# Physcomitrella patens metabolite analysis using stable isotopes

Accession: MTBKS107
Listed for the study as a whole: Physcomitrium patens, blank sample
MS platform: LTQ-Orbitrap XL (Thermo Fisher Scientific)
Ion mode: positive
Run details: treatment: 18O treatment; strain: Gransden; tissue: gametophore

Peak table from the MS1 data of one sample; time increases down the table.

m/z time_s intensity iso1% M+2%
263.211 1844 2.1e4 - -
573.102 1846 4.5e4 30 29
572.343 1856 2.8e4 26 79
271.242 1858 3.2e4 - -
450.285 1863 3.6e4 25 22
209.153 1863 3.1e4 13 -
191.143 1868 2.9e4 13 -
314.211 1873 4.0e4 - -
213.148 1875 6.4e4 10 -
195.138 1875 2.8e4 - -
348.201 1885 6.3e4 18 -
232.980 1885 4.9e4 7 -
384.301 1885 2.0e4 - -
182.985 1892 1.4e5 - -
226.180 1892 7.3e4 - -
289.248 1892 5.8e4 - -
290.248 1892 4.8e4 - -
158.003 1909 1.1e5 - -
287.237 1911 5.9e4 21 -
289.241 1911 4.1e4 21 -
350.269 1916 3.2e4 - -
292.263 1919 2.9e4 - -
609.341 1931 8.0e4 31 -
529.384 1931 3.1e4 30 -
484.275 1933 6.6e4 22 -
182.985 1938 1.2e5 - -
445.317 1938 1.0e5 26 -
171.149 1938 8.3e4 - -
350.269 1938 2.7e4 - -
334.274 1941 4.4e4 - -
182.985 1948 1.1e5 - -
232.190 1956 6.4e4 11 -
158.003 1958 9.7e4 - -
301.285 1958 5.2e4 17 -
171.149 1968 8.6e4 - -
214.180 1968 5.9e4 12 -
259.238 1968 2.1e4 15 -
529.384 1970 7.1e4 30 -
343.295 1970 4.5e4 18 -
362.217 1975 7.0e4 17 -
